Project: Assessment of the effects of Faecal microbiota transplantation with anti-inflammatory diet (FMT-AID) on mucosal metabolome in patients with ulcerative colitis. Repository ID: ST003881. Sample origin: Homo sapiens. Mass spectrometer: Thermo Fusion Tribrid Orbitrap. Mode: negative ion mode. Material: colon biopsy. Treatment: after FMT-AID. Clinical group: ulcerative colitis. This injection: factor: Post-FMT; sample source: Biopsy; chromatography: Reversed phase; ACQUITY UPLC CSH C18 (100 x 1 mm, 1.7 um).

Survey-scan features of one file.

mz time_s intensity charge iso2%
285.2073 620 1.4e5 - -
241.1810 620 1.2e5 - -
419.2570 620 9.7e4 - -
764.5241 620 7.3e4 1 -
383.2229 620 6.0e4 - -
597.3049 620 4.6e4 1 -
830.5934 620 3.8e4 1 -
437.2677 620 3.6e4 - -
788.5455 620 3.5e4 1 -
393.1719 620 3.1e4 - -
740.5243 620 3.0e4 1 -
341.1795 620 3.0e4 - -
341.2069 620 2.6e4 - -
462.3227 620 2.5e4 - -
409.2361 620 2.3e4 - -
748.5698 620 2.1e4 - -
175.0783 620 2.1e4 - -
310.9313 620 2.0e4 - -
377.2465 620 1.9e4 - -
850.5613 620 1.8e4 - -
459.2153 620 1.4e4 - -
260.9165 620 1.4e4 - -
365.1404 620 1.3e4 - -
357.2801 620 1.3e4 - -
800.5457 620 1.2e4 - -
537.3260 620 1.1e4 - -
147.0298 620 1.1e4 - -
826.5614 622 9.4e4 1 -
231.9318 622 9.4e4 - -
722.5137 622 9.2e4 1 -
802.5613 622 9.2e4 1 -
828.5773 622 8.9e4 1 -
267.1968 622 8.8e4 1 -
522.2839 622 8.5e4 1 -
619.2892 622 8.3e4 1 -
571.2890 622 7.5e4 1 -
852.5772 622 6.3e4 1 -
509.2885 622 5.9e4 1 -
479.3381 622 3.5e4 - -
339.2540 622 2.9e4 - -
397.2153 622 2.9e4 - -
595.2894 622 2.5e4 - -
540.3305 622 2.4e4 - -
449.3273 622 2.0e4 - -
129.9362 622 2.0e4 - -
407.1876 622 1.9e4 - -
580.4948 622 1.9e4 - -
698.5135 622 1.8e4 - -
369.2285 622 1.8e4 - -
574.3128 622 1.6e4 - -
325.1956 622 1.6e4 - -
550.3156 622 1.4e4 - -
544.2679 622 1.3e4 - -
356.9793 622 1.3e4 - -
510.2530 622 1.2e4 - -
885.5508 622 9.6e3 - -
291.1603 624 1.2e5 1 -
465.3223 624 8.5e4 - -
408.3121 624 5.5e4 - -
339.2152 624 3.6e4 - -
327.1998 624 3.5e4 - -
173.9261 624 2.8e4 - -
277.1810 624 2.1e4 - -
511.3042 624 1.9e4 - -
305.1891 624 1.7e4 - -
337.1332 624 1.6e4 - -
363.2154 625 1.2e5 - -
417.2648 625 1.2e5 - -
270.2077 625 9.6e4 - -
457.2574 625 7.1e4 - -
506.3476 625 3.8e4 - -
331.2047 625 3.8e4 - -
381.2648 625 3.2e4 - -
341.2700 625 2.4e4 - -
207.1027 625 2.0e4 - -
554.3118 625 1.5e4 - -
307.2281 627 1.5e5 - -
376.1555 627 5.7e4 - -
416.3384 627 3.5e4 - -
301.2174 629 1.7e5 - -
639.4632 629 1.5e5 - -
371.2440 629 1.5e5 1 -
355.2046 629 1.2e5 - -
498.2627 629 1.2e5 1 -
483.3189 629 8.3e4 1 -
363.2543 629 5.7e4 - -
357.2015 629 3.5e4 - -
528.3098 631 8.1e4 - -
536.2995 631 4.7e4 1 -
556.3279 631 3.7e4 1 -
411.2155 631 3.2e4 - -
786.5302 631 2.8e4 - -
594.3051 631 1.1e4 - -
243.1967 633 1.6e5 - -
311.2230 633 1.2e5 1 -
743.4131 633 1.1e5 1 -
655.3605 633 8.7e4 1 -
580.2872 633 5.6e4 - -
315.1969 633 4.0e4 - -
452.2783 633 4.0e4 - -
